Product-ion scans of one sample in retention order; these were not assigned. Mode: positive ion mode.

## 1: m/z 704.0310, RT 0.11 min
<pre>
82.0312=2
84.0830=2
135.0020=2
266.0108=2
300.8563=2
338.8903=3
401.9386=2
418.8723=1
450.8199=1
456.7512=2
484.7367=2
501.9066=3
511.8574=1
564.7125=1
600.7908=2
600.8377=1
643.8835=2
644.0110=100
644.1290=1
645.0166=13
645.9443=2
646.0194=6
</pre>

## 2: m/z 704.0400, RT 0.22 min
<pre>
83.0263=6
275.9176=2
304.9741=2
334.9876=2
362.8959=2
393.9695=2
420.8531=2
430.8770=1
455.4529=2
455.9619=2
532.8482=2
561.6094=2
581.7689=1
583.1194=3
609.8413=3
643.7158=2
643.9296=4
644.0103=100
644.2500=3
645.0154=14
686.9767=2
698.0217=2
</pre>

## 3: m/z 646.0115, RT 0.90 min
<pre>
177.1529=2
311.0763=2
478.8214=3
507.7472=2
519.2791=2
552.8967=2
569.0854=1
596.6537=1
629.6442=2
643.7084=3
643.9095=3
644.0112=100
646.0152=10
</pre>

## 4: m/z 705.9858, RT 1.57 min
<pre>
373.9868=2
400.8811=1
497.9834=2
506.8098=2
561.8096=2
564.8220=2
577.7981=2
581.9996=2
604.0255=1
634.6926=1
642.5051=1
643.6401=2
643.7676=2
643.8885=2
644.0091=100
644.6220=1
644.9485=2
645.0073=11
646.0115=1
646.2172=1
686.8467=1
705.9866=10
</pre>

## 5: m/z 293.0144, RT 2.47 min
<pre>
248.8982=6
263.0002=15
265.0766=6
293.0177=100
</pre>

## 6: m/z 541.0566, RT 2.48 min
<pre>
156.0125=40
158.0084=5
271.0322=100
272.0378=20
315.0064=4
326.9755=6
372.9738=4
438.9968=3
444.9087=7
448.6980=5
462.9633=3
482.0816=5
513.0309=4
</pre>

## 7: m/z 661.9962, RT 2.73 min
<pre>
80.9506=17
83.0248=13
135.0038=7
144.0578=6
275.1053=7
372.9099=8
460.8874=6
486.8814=9
488.8429=9
500.8592=6
543.7324=7
556.8130=8
558.0242=8
570.8194=7
576.7961=9
597.8721=9
602.0177=6
622.0351=14
641.4849=6
658.3713=17
659.9877=100
661.9930=18
</pre>

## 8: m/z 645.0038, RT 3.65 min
<pre>
197.1250=79
236.8297=77
321.8337=74
350.9691=65
364.9996=49
374.9926=67
376.9118=37
387.1519=67
389.2353=84
469.8387=42
492.8746=63
496.8303=86
501.8693=74
502.8040=88
504.8572=74
508.7968=67
537.7844=53
545.0679=65
569.0933=63
583.2751=49
602.0298=100
637.9091=63
</pre>

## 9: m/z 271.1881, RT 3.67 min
<pre>
80.9483=7
83.0253=6
141.0544=5
162.1372=4
180.8977=6
206.1993=4
212.9341=5
226.1858=8
235.1714=7
251.1645=6
256.2627=14
271.1880=100
</pre>

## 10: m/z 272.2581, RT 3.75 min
<pre>
100.0755=12
139.1147=8
230.9835=12
233.8297=7
254.2502=100
255.2524=41
256.2530=10
257.1848=6
264.8245=7
270.3092=10
</pre>

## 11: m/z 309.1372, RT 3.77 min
<pre>
145.9955=11
202.0944=5
206.9231=8
248.2035=7
253.1404=8
307.1936=12
309.1337=100
</pre>

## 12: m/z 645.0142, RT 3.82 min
<pre>
83.0267=74
113.0004=88
118.9959=74
244.8629=58
279.0253=74
285.0550=88
288.7687=70
334.8687=100
387.1734=58
398.1569=63
445.7425=51
468.7827=53
477.0121=53
504.7138=63
525.8424=56
526.9267=49
527.7728=65
586.7601=91
597.0353=70
632.4324=44
</pre>

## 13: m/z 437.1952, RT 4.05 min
<pre>
132.9889=6
160.9507=7
188.9356=10
206.8878=6
248.9733=15
262.9325=6
303.1208=5
306.0077=10
331.0222=8
352.7992=6
360.8978=10
382.9701=5
391.9424=7
392.2423=5
396.8293=6
407.0171=6
411.0199=7
411.7518=11
437.1977=100
</pre>

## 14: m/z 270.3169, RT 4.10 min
<pre>
80.9529=8
119.0915=8
150.9250=5
184.2064=6
223.0168=7
225.1923=7
235.0793=7
251.2016=21
254.2496=17
270.3185=100
</pre>

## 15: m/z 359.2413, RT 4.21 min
<pre>
90.9764=7
163.0771=7
238.9717=7
258.9225=9
288.9238=5
298.1795=10
302.8719=6
334.9115=10
341.2545=10
359.2404=100
</pre>

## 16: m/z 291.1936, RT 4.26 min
<pre>
80.9496=10
206.9342=8
229.9788=6
250.9843=6
269.8839=5
291.1964=100
</pre>

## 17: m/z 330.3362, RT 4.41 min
<pre>
155.0237=11
162.9053=9
240.1157=6
254.2140=6
262.9295=10
270.8638=7
289.1551=9
290.8800=10
308.8985=9
309.0475=9
311.2791=12
328.1178=9
330.3401=100
</pre>

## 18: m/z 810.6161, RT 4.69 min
<pre>
125.0018=7
184.0751=100
185.0765=5
309.1983=5
318.1000=7
334.7664=4
398.0309=6
412.1000=4
499.1702=7
514.3657=3
567.8113=4
610.7864=9
704.3203=6
737.1286=5
741.2700=4
749.4932=5
760.5823=8
787.8523=5
788.5875=5
808.5742=5
810.6079=33
</pre>

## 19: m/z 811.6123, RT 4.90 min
<pre>
124.0853=3
166.0639=2
184.0749=100
185.0755=7
226.9467=3
281.2505=2
288.8461=2
385.2775=2
465.8956=2
467.1921=2
494.9911=2
609.4396=2
624.5606=2
627.5314=5
722.9666=3
746.9504=3
749.5592=2
773.0645=2
778.8348=2
807.6484=3
809.6424=2
811.6047=35
</pre>

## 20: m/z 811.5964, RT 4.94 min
<pre>
101.0601=2
103.0767=4
128.9577=2
184.0742=100
185.0764=8
186.0672=2
256.8217=2
326.2633=3
349.3168=2
354.2973=2
365.2172=2
455.1315=2
462.1487=2
615.0063=2
628.5341=2
676.1083=2
749.5067=3
806.9620=2
808.5943=2
808.6412=3
809.5903=2
811.6022=31
</pre>

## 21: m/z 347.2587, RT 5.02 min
<pre>
126.9687=12
160.9427=9
221.1465=13
255.0505=10
319.9177=9
321.9410=9
328.1002=7
330.2743=5
343.7144=8
347.2560=100
</pre>

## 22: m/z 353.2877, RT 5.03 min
<pre>
75.0268=10
77.0111=11
83.0883=10
97.1061=10
100.0892=9
101.0447=19
113.0796=9
116.0592=10
121.0704=15
129.0721=9
147.0872=14
149.0919=8
158.0034=10
251.2745=9
265.1311=12
313.2953=27
313.3307=9
331.3048=100
332.3118=18
333.3040=20
349.3077=10
353.2844=30
</pre>

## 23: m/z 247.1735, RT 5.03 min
<pre>
124.0879=100
148.0933=11
165.1098=5
180.9194=8
194.1428=14
221.1488=11
230.8913=10
</pre>

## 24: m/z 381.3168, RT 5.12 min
<pre>
113.0171=63
170.9620=100
190.9085=89
196.8695=53
221.1438=89
231.9511=79
237.2388=74
240.2479=79
308.9370=66
331.2201=47
343.2127=66
357.1942=74
363.3315=82
365.1797=66
379.1783=42
379.2653=76
379.3507=50
</pre>

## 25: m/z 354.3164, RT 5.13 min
<pre>
75.0291=11
77.0107=6
97.1007=6
99.0618=8
100.0644=6
101.0422=6
108.0536=7
111.0639=10
113.0795=9
117.0743=8
121.0678=7
129.0734=12
131.0893=8
147.0857=6
221.2333=6
295.2806=8
297.2895=9
313.2932=20
314.2897=22
331.3035=100
332.3095=44
354.3191=30
</pre>

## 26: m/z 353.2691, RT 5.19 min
<pre>
77.0056=6
83.0890=9
85.1003=7
95.0188=7
107.0546=6
113.0833=10
131.0881=11
147.0751=12
159.1310=8
163.9679=6
295.2763=6
313.2891=35
314.2982=6
331.3037=100
331.3696=6
332.3061=9
335.2915=11
338.3404=24
349.3225=8
350.2924=7
351.1220=7
353.2691=96
</pre>

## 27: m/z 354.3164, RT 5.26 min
<pre>
77.0058=21
89.0745=8
95.0187=7
101.0413=14
131.0887=11
135.0810=8
139.1479=7
147.0863=26
148.0865=8
149.0764=9
164.1215=7
179.0750=7
196.9586=7
221.1884=10
295.2877=27
296.2771=10
313.2956=46
314.2974=21
331.3031=100
332.3087=21
333.2985=8
354.3188=53
</pre>

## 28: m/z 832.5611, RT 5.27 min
<pre>
184.0744=100
185.0707=13
207.9975=9
306.8885=6
422.8244=6
460.1477=7
485.9224=6
517.1596=8
552.1002=9
575.5138=12
628.5426=8
649.2986=6
649.5123=18
653.5698=18
660.9832=6
755.7538=9
773.4885=10
773.5264=10
774.4990=8
780.1102=8
828.9926=15
830.4627=7
</pre>

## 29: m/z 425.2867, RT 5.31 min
<pre>
196.8718=7
225.0718=5
232.9914=5
272.9588=4
344.2012=8
370.8562=3
386.8216=6
395.8918=3
407.1887=6
421.3937=5
423.2683=5
423.3073=5
425.2845=100
</pre>

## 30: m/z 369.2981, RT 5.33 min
<pre>
163.9125=18
184.0730=9
209.0185=11
219.8568=12
256.8080=6
279.1671=11
281.0543=11
322.9304=8
350.2787=11
367.1851=6
369.2963=100
</pre>

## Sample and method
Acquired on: maXis
Study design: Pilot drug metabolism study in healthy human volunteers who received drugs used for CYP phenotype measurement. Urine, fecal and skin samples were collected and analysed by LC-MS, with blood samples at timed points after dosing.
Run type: blank
Data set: DrugMetabolism
